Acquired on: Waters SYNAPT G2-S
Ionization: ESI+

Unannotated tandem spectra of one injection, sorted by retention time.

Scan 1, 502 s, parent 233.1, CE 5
[60.0, 57]
[73.1, 34]
[75.3, 35]
[104.0, 44]
[130.7, 77]
[135.1, 32]
[137.2, 54]
[147.3, 36]
[168.9, 33]
[171.8, 28]
[201.9, 36]
[217.0, 32]
[224.5, 32]
[233.1, 100]

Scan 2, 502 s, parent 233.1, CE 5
[50.5, 15]
[66.1, 15]
[97.9, 72]
[115.4, 14]
[123.1, 18]
[133.9, 23]
[135.5, 100]
[151.9, 20]
[190.9, 19]
[220.2, 15]
[233.1, 15]

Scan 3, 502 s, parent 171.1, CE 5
[54.2, 100]
[58.7, 31]
[70.0, 29]
[74.0, 48]
[78.3, 92]
[88.3, 22]
[96.0, 22]
[98.6, 31]
[108.6, 41]
[112.6, 28]
[130.0, 38]
[136.1, 29]
[155.6, 33]
[159.3, 45]

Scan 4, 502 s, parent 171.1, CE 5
[71.8, 58]
[72.3, 39]
[73.7, 39]
[89.1, 37]
[91.9, 100]
[94.5, 46]
[97.0, 63]
[100.2, 37]
[107.8, 46]
[111.6, 44]
[118.6, 95]
[121.1, 66]
[128.0, 37]
[171.1, 85]

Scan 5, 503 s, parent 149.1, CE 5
[50.8, 20]
[51.1, 23]
[56.7, 32]
[68.0, 36]
[76.6, 17]
[78.4, 65]
[81.6, 62]
[96.1, 87]
[105.0, 65]
[108.5, 33]
[113.1, 29]
[144.5, 24]
[149.0, 18]
[149.1, 100]

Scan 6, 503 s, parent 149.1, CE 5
[71.0, 15]
[105.0, 15]
[124.0, 19]
[149.0, 28]
[149.1, 100]

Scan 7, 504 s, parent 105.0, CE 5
[54.3, 100]
[56.1, 37]
[61.7, 71]
[69.1, 30]
[71.2, 32]
[76.7, 32]
[82.5, 49]
[87.2, 81]
[87.5, 35]
[89.6, 32]
[90.4, 30]
[98.1, 40]
[98.2, 54]
[105.2, 84]

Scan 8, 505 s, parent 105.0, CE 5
[57.8, 43]
[70.8, 29]
[86.5, 100]

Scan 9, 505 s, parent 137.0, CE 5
[53.7, 63]
[64.6, 43]
[74.4, 54]
[78.5, 67]
[83.1, 42]
[83.8, 91]
[90.6, 54]
[98.0, 72]
[99.0, 59]
[109.9, 100]
[115.3, 72]
[119.6, 52]
[134.1, 44]
[137.0, 96]

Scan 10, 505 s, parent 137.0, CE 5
[65.9, 53]
[69.7, 29]
[70.5, 19]
[97.0, 33]
[97.0, 25]
[99.0, 100]
[117.0, 21]
[127.6, 42]
[137.0, 41]

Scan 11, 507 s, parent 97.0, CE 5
[53.7, 46]
[59.6, 28]
[62.9, 31]
[64.4, 80]
[66.2, 16]
[71.1, 14]
[72.0, 100]
[74.7, 32]
[76.4, 16]
[80.7, 28]
[81.4, 18]
[87.7, 14]
[90.0, 25]
[97.1, 14]

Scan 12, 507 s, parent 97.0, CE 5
[64.1, 100]
[89.0, 59]

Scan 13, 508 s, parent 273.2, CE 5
[63.4, 36]
[72.9, 40]
[133.4, 69]
[141.6, 47]
[142.5, 40]
[147.3, 35]
[165.9, 58]
[172.5, 44]
[173.3, 65]
[174.8, 40]
[185.3, 42]
[236.4, 35]
[266.7, 44]
[273.2, 100]

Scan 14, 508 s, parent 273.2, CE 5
[92.2, 10]
[102.0, 13]
[110.1, 100]
[130.8, 7]
[157.4, 6]
[170.9, 10]
[175.3, 9]
[193.1, 8]
[211.6, 7]
[225.1, 22]
[227.0, 10]
[236.6, 10]
[257.9, 6]
[273.2, 41]

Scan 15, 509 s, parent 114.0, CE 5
[50.4, 100]
[52.1, 54]
[58.8, 96]
[63.1, 23]
[67.6, 52]
[75.3, 28]
[77.0, 40]
[83.0, 99]
[97.2, 29]
[99.4, 32]
[101.6, 42]
[109.8, 99]
[114.1, 45]
[114.2, 70]

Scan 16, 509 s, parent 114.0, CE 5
[83.8, 38]
[86.8, 100]

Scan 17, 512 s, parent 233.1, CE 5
[81.8, 32]
[85.6, 43]
[86.6, 87]
[93.4, 63]
[131.9, 32]
[159.1, 43]
[166.1, 44]
[171.9, 33]
[173.3, 46]
[190.7, 43]
[219.7, 100]
[227.6, 52]
[231.0, 62]
[233.1, 56]

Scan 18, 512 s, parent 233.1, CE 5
[75.9, 32]
[86.8, 39]
[90.4, 31]
[107.8, 46]
[133.9, 35]
[135.0, 24]
[138.4, 35]
[195.9, 100]
[199.7, 64]
[219.2, 57]
[222.9, 61]
[233.0, 39]
[233.1, 32]
[233.4, 27]

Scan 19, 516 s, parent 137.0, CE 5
[65.2, 50]
[65.4, 13]
[75.7, 18]
[94.5, 19]
[97.4, 17]
[99.9, 13]
[101.5, 43]
[118.7, 12]
[119.2, 37]
[127.4, 46]
[128.2, 32]
[133.1, 10]
[137.0, 100]
[137.0, 23]

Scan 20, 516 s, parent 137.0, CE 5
[86.6, 43]
[87.5, 31]
[87.7, 31]
[99.0, 100]
[111.5, 49]
[137.0, 100]
[137.1, 43]

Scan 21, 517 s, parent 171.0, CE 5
[52.8, 38]
[55.4, 93]
[63.0, 100]
[63.6, 65]
[66.1, 37]
[72.5, 36]
[75.9, 100]
[89.9, 48]
[98.1, 54]
[109.4, 44]
[111.6, 36]
[116.3, 56]
[125.2, 64]
[156.8, 80]

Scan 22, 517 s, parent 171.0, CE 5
[54.9, 20]
[62.3, 18]
[77.9, 36]
[97.9, 39]
[125.9, 21]
[149.3, 11]
[160.5, 100]
[171.0, 12]
[171.1, 34]
[171.2, 15]

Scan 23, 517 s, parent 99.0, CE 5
[52.2, 23]
[57.3, 100]
[57.9, 16]
[59.7, 35]
[60.7, 28]
[63.4, 28]
[69.9, 49]
[70.0, 18]
[70.5, 18]
[74.1, 53]
[76.8, 21]
[79.3, 19]
[85.6, 27]

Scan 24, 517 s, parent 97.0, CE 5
[56.3, 81]
[60.5, 81]
[63.2, 65]
[63.8, 54]
[64.1, 100]
[71.5, 41]
[72.7, 57]
[89.3, 54]

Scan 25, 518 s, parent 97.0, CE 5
[92.1, 100]
[93.9, 87]

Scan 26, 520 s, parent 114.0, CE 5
[54.6, 75]
[59.9, 19]
[61.6, 13]
[63.4, 34]
[73.0, 14]
[73.3, 33]
[77.0, 15]
[80.6, 20]
[83.1, 17]
[92.4, 12]
[101.7, 15]
[103.9, 26]
[108.6, 100]
[114.0, 40]

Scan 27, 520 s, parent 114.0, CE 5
[53.8, 46]
[99.3, 28]
[104.0, 32]
[111.7, 26]
[111.8, 40]
[114.0, 100]
[114.1, 51]

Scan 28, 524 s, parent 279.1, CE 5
[51.7, 9]
[52.5, 7]
[56.7, 18]
[66.1, 5]
[73.9, 6]
[115.1, 5]
[151.0, 11]
[173.0, 5]
[184.0, 5]
[189.6, 16]
[201.0, 41]
[235.0, 6]
[276.3, 28]
[279.1, 100]

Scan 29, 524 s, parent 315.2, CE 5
[51.2, 27]
[61.4, 18]
[65.1, 20]
[68.1, 41]
[71.5, 18]
[78.3, 30]
[112.3, 20]
[113.2, 18]
[129.8, 20]
[188.9, 54]
[246.4, 24]
[256.4, 45]
[288.2, 42]
[315.2, 100]

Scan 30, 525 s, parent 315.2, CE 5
[91.5, 54]
[171.9, 15]
[176.2, 13]
[182.0, 45]
[187.0, 11]
[189.2, 15]
[250.0, 14]
[261.1, 13]
[275.1, 18]
[292.9, 11]
[315.1, 13]
[315.1, 23]
[315.2, 54]
[315.2, 100]

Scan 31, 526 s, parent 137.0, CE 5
[50.8, 28]
[51.7, 21]
[54.7, 25]
[61.2, 22]
[71.0, 19]
[75.5, 32]
[76.3, 21]
[79.3, 20]
[87.2, 58]
[97.0, 47]
[98.5, 38]
[99.0, 100]
[113.3, 30]
[122.6, 30]

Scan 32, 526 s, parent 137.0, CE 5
[70.9, 24]
[96.1, 27]
[98.0, 12]
[99.0, 52]
[107.2, 17]
[137.0, 100]
[137.1, 19]

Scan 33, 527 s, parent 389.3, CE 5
[58.5, 100]
[65.3, 53]
[86.0, 65]
[126.8, 66]
[176.1, 54]
[180.9, 59]
[190.9, 66]
[196.8, 54]
[239.0, 47]
[258.8, 66]
[295.1, 48]
[302.1, 53]
[367.9, 62]
[389.3, 52]

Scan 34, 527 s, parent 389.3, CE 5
[52.6, 53]
[67.2, 59]
[84.8, 21]
[128.0, 40]
[149.0, 38]
[164.9, 38]
[218.8, 24]
[292.3, 32]
[296.3, 100]
[296.5, 58]
[327.6, 34]
[335.9, 22]
[339.8, 27]
[389.3, 76]

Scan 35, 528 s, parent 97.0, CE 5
[51.9, 11]
[54.2, 100]
[62.4, 24]
[65.3, 46]
[67.7, 34]
[69.9, 13]
[71.8, 14]
[72.3, 17]
[79.7, 22]
[89.2, 78]
[91.7, 41]
[91.8, 15]
[93.9, 16]
[95.1, 19]

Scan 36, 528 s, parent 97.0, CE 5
[79.7, 54]
[84.3, 100]
[85.4, 64]

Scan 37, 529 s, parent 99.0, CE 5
[50.7, 87]
[52.4, 12]
[56.0, 25]
[56.9, 16]
[66.7, 17]
[73.9, 62]
[77.6, 100]
[83.4, 45]
[96.7, 12]
[97.2, 18]
[98.6, 74]
[99.1, 14]

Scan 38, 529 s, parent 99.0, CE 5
[52.3, 16]
[57.2, 10]
[72.0, 11]
[74.8, 10]
[76.0, 100]

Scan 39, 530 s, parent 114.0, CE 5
[51.2, 29]
[66.9, 29]
[71.6, 89]
[72.9, 31]
[75.3, 62]
[77.0, 31]
[82.1, 58]
[87.3, 33]
[89.4, 40]
[92.5, 31]
[98.3, 50]
[107.3, 37]
[108.0, 100]
[112.0, 44]

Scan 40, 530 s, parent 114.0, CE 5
[74.9, 52]
[114.0, 100]

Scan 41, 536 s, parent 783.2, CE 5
[67.7, 48]
[91.3, 51]
[143.2, 33]
[165.0, 33]
[306.4, 44]
[348.9, 25]
[395.1, 100]
[430.6, 36]
[453.6, 99]
[520.3, 38]
[528.6, 33]
[605.2, 35]
[636.0, 38]
[778.3, 28]

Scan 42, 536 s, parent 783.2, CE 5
[92.4, 100]
[409.0, 20]
[412.5, 20]
[416.4, 48]
[441.7, 26]
[477.5, 27]
[520.8, 32]
[566.4, 23]
[606.9, 29]
[609.2, 29]
[636.8, 25]
[678.1, 19]
[708.3, 27]
[730.2, 29]

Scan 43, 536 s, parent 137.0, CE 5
[51.3, 18]
[57.2, 69]
[61.1, 18]
[67.2, 27]
[68.3, 65]
[88.4, 18]
[88.6, 19]
[94.2, 20]
[97.0, 57]
[103.0, 47]
[121.5, 18]
[126.0, 28]
[135.3, 46]
[137.0, 100]

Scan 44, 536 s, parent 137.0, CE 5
[56.1, 37]
[93.1, 49]
[97.0, 39]
[98.0, 100]
[99.0, 85]
[120.9, 80]
[137.0, 85]

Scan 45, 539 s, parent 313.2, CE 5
[50.5, 35]
[71.1, 26]
[85.4, 63]
[88.9, 58]
[102.7, 30]
[103.0, 29]
[124.7, 33]
[182.5, 30]
[189.3, 27]
[200.2, 40]
[228.5, 61]
[305.6, 90]
[311.1, 76]
[313.2, 100]

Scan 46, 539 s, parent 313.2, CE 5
[66.5, 15]
[89.1, 18]
[118.8, 18]
[148.0, 20]
[165.1, 25]
[168.3, 29]
[182.0, 27]
[195.1, 23]
[213.2, 16]
[227.7, 24]
[249.8, 19]
[253.1, 21]
[264.1, 47]
[313.2, 100]

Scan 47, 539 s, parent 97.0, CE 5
[58.0, 67]
[61.5, 63]
[74.9, 100]
[83.5, 49]
[90.1, 57]
[91.3, 33]
[93.6, 38]

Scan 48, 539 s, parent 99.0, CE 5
[53.8, 24]
[56.7, 36]
[60.7, 45]
[61.8, 100]
[64.3, 27]
[70.7, 16]
[73.1, 21]
[74.0, 39]
[77.9, 20]
[79.0, 36]
[89.0, 20]
[91.3, 36]
[91.3, 19]
[96.2, 46]

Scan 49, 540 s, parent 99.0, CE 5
[83.7, 70]
[84.9, 100]

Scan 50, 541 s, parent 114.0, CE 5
[54.7, 43]
[59.6, 59]
[67.0, 41]
[67.9, 36]
[77.0, 60]
[90.9, 100]
[94.1, 35]
[94.9, 65]
[95.8, 33]
[100.2, 33]
[104.3, 46]
[104.4, 28]
[107.6, 44]
[110.8, 35]

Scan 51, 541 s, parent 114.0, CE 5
[55.8, 100]
[57.6, 77]
[114.1, 69]

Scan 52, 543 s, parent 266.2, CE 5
[63.8, 72]
[95.3, 44]
[95.8, 61]
[115.7, 74]
[150.2, 49]
[163.4, 100]
[174.0, 41]
[186.3, 78]
[200.3, 40]
[221.7, 35]
[238.2, 38]
[240.0, 52]
[250.4, 45]
[266.2, 51]

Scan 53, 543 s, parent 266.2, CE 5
[52.6, 100]
[67.2, 21]
[70.1, 18]
[118.4, 16]
[124.2, 18]
[131.8, 19]
[141.3, 22]
[184.0, 19]
[203.9, 16]
[209.1, 13]
[225.4, 82]
[237.4, 32]
[249.1, 32]
[266.2, 45]

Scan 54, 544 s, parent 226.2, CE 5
[82.8, 54]
[83.5, 67]
[84.1, 40]
[90.1, 30]
[95.1, 31]
[106.2, 100]
[125.0, 25]
[131.0, 19]
[160.0, 20]
[180.2, 36]
[181.8, 19]
[187.1, 24]
[198.7, 40]
[226.1, 65]

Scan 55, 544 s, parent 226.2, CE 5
[83.7, 100]
[93.8, 24]
[103.3, 44]
[112.1, 42]
[160.0, 25]
[171.8, 90]
[180.2, 80]
[181.2, 25]
[205.0, 39]
[209.6, 59]
[210.2, 32]
[213.2, 68]

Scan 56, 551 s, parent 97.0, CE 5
[53.1, 75]
[53.7, 64]
[58.3, 79]
[68.4, 50]
[69.7, 100]
[73.4, 79]
[76.8, 100]
[80.6, 54]
[80.9, 79]
[81.8, 82]
[87.2, 54]
[96.9, 50]

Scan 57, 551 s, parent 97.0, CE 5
[70.8, 39]
[85.8, 100]
[89.2, 47]
[96.8, 87]

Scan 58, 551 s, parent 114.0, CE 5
[54.6, 25]
[64.9, 28]
[72.9, 21]
[73.6, 34]
[77.8, 100]
[77.9, 37]
[81.1, 38]
[82.8, 20]
[89.6, 18]
[93.0, 21]
[97.0, 29]
[105.1, 22]
[114.0, 22]
[114.1, 23]

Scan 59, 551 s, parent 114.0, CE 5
[72.9, 10]
[112.4, 100]

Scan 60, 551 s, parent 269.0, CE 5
[64.8, 77]
[110.3, 46]
[110.3, 45]
[116.0, 68]
[118.6, 49]
[138.4, 50]
[140.6, 54]
[142.5, 100]
[144.8, 50]
[145.0, 60]
[145.0, 58]
[158.0, 60]
[207.0, 68]
[209.0, 85]

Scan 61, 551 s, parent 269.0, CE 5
[105.7, 100]
[129.0, 34]
[143.0, 24]
[145.0, 18]
[145.0, 31]
[159.0, 24]
[169.0, 21]
[171.0, 33]
[171.0, 19]
[194.6, 21]
[207.0, 25]
[209.0, 30]
[269.0, 51]
[269.1, 23]

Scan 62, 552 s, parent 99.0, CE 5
[56.6, 40]
[57.6, 33]
[61.1, 33]
[63.2, 25]
[67.2, 27]
[69.1, 100]
[75.2, 30]
[83.2, 43]
[88.3, 25]
[89.4, 33]
[91.2, 27]
[93.4, 28]
[94.3, 22]
[95.1, 45]

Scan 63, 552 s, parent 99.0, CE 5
[68.1, 70]
[90.4, 100]

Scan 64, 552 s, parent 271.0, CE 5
[59.2, 44]
[89.4, 27]
[109.0, 32]
[109.6, 36]
[142.6, 69]
[145.0, 52]
[149.7, 49]
[194.8, 47]
[211.5, 34]
[246.0, 39]
[251.1, 39]
[257.9, 36]
[263.9, 69]
[271.0, 100]

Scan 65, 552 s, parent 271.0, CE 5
[109.0, 92]
[141.9, 45]
[147.0, 44]
[147.0, 55]
[149.1, 50]
[173.0, 40]
[197.3, 45]
[209.0, 100]
[211.0, 70]
[230.9, 45]
[233.1, 45]
[264.9, 48]
[271.0, 55]
[271.3, 53]

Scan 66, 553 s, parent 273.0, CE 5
[69.1, 24]
[72.3, 26]
[96.9, 20]
[108.4, 17]
[124.9, 17]
[125.1, 17]
[158.8, 23]
[163.5, 22]
[202.4, 19]
[203.1, 18]
[221.1, 100]
[235.9, 24]
[273.0, 21]
[273.2, 20]

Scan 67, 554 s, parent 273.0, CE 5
[131.8, 69]
[147.0, 67]
[167.5, 42]
[190.9, 42]
[193.0, 100]
[196.0, 75]
[209.0, 42]
[211.0, 100]
[236.3, 83]
[238.9, 53]
[245.0, 69]
[261.8, 56]
[262.1, 64]
[273.2, 69]

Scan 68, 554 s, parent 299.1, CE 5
[56.6, 29]
[73.1, 76]
[78.7, 27]
[86.8, 30]
[135.9, 32]
[138.2, 30]
[140.5, 51]
[162.8, 37]
[173.0, 75]
[174.6, 100]
[219.9, 45]
[249.6, 40]
[250.8, 31]
[299.1, 57]

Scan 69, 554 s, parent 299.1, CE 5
[51.6, 18]
[52.9, 12]
[55.5, 14]
[82.9, 18]
[87.9, 26]
[157.8, 12]
[162.7, 100]
[191.9, 16]
[195.4, 20]
[259.4, 11]
[259.5, 14]
[295.2, 17]
[299.1, 33]
[299.1, 13]

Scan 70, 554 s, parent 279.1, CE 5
[59.7, 8]
[67.6, 6]
[71.8, 6]
[76.9, 6]
[78.3, 6]
[105.1, 3]
[134.2, 12]
[141.1, 5]
[171.0, 3]
[185.1, 6]
[201.0, 14]
[222.0, 4]
[251.7, 3]
[279.1, 100]

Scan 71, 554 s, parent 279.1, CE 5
[73.6, 4]
[97.0, 7]
[113.7, 7]
[120.5, 5]
[125.5, 5]
[146.8, 5]
[155.4, 6]
[165.9, 16]
[201.0, 36]
[202.0, 4]
[202.4, 8]
[252.8, 6]
[279.0, 4]
[279.1, 100]

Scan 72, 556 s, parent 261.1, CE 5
[51.5, 40]
[53.2, 19]
[59.6, 34]
[60.9, 20]
[61.2, 37]
[65.4, 72]
[149.2, 19]
[149.2, 30]
[167.6, 100]
[175.3, 25]
[189.8, 20]
[191.7, 20]
[253.1, 37]
[261.1, 75]

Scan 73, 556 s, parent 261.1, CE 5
[114.9, 16]
[133.9, 21]
[147.6, 32]
[164.9, 18]
[195.0, 31]
[214.3, 33]
[219.1, 18]
[231.1, 16]
[261.1, 100]
[261.1, 37]

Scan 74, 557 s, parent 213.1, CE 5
[56.6, 34]
[70.5, 15]
[79.3, 34]
[80.8, 14]
[104.9, 15]
[117.4, 24]
[120.0, 100]
[127.9, 18]
[132.0, 86]
[166.0, 13]
[183.8, 15]
[185.6, 38]
[187.1, 19]
[209.0, 38]

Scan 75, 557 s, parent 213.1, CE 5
[85.7, 38]
[87.8, 35]
[158.1, 24]
[168.9, 21]
[174.0, 24]
[184.8, 100]
[186.1, 65]
[186.5, 33]
[189.0, 19]
[190.9, 29]
[198.0, 23]

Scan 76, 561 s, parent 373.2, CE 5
[71.4, 31]
[143.6, 23]
[167.3, 22]
[195.2, 44]
[212.5, 27]
[252.5, 33]
[307.8, 23]
[322.8, 21]
[326.5, 41]
[331.6, 62]
[341.0, 36]
[344.1, 28]
[348.8, 24]
[373.2, 100]

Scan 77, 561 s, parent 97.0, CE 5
[87.9, 100]

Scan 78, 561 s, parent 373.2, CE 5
[80.9, 43]
[232.2, 37]
[244.0, 66]
[267.8, 34]
[307.0, 49]
[313.2, 37]
[323.0, 48]
[333.1, 36]
[350.1, 27]
[353.6, 34]
[373.2, 26]
[373.2, 100]
[373.2, 58]

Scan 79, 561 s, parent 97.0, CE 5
[54.2, 100]
[68.9, 37]
[92.5, 63]

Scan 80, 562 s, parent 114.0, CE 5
[50.6, 13]
[51.4, 12]
[53.9, 13]
[54.9, 11]
[57.1, 16]
[59.9, 14]
[73.0, 100]
[78.7, 11]
[81.3, 19]
[96.0, 11]
[100.3, 16]
[104.7, 22]
[111.2, 10]
[114.0, 19]

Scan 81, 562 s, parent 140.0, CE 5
[52.1, 20]
[74.6, 26]
[86.4, 27]
[88.4, 16]
[88.8, 12]
[90.4, 12]
[99.0, 100]
[102.0, 15]
[102.9, 29]

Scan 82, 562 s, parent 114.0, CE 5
[72.9, 100]

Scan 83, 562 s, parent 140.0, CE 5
[58.0, 16]
[99.0, 100]
[102.0, 18]
[108.9, 24]
[128.6, 18]

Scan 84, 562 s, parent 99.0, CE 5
[52.2, 31]
[59.1, 59]
[59.5, 53]
[67.9, 78]
[68.8, 27]
[81.0, 44]
[82.2, 76]
[82.3, 27]
[84.6, 31]
[87.7, 67]
[88.2, 100]
[89.0, 51]
[91.3, 31]
[97.3, 43]

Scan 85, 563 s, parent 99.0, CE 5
[86.4, 100]
[88.7, 67]

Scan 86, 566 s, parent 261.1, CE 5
[50.9, 6]
[64.7, 5]
[99.8, 15]
[127.1, 5]
[129.9, 6]
[138.0, 5]
[145.4, 6]
[163.8, 11]
[184.7, 9]
[204.5, 9]
[215.8, 6]
[240.4, 9]
[250.5, 7]
[261.1, 100]

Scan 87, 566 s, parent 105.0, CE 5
[53.4, 100]

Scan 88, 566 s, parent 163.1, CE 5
[99.5, 20]
[105.0, 58]
[105.1, 39]
[133.1, 21]
[163.1, 25]
[163.1, 100]

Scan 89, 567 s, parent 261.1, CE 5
[60.0, 10]
[144.2, 4]
[160.0, 4]
[161.1, 6]
[187.1, 6]
[207.1, 6]
[261.1, 100]
[261.1, 31]
[261.2, 5]

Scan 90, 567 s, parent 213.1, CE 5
[62.2, 8]
[73.5, 10]
[83.2, 8]
[101.6, 10]
[114.5, 42]
[125.8, 9]
[128.1, 12]
[129.9, 8]
[139.9, 40]
[145.1, 8]
[156.9, 16]
[199.5, 10]
[213.1, 10]
[213.1, 100]

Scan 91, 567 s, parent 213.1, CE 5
[68.1, 10]
[80.5, 6]
[150.7, 8]
[159.9, 8]
[168.8, 15]
[172.0, 19]
[172.7, 7]
[174.0, 8]
[179.8, 13]
[197.0, 16]
[213.1, 100]
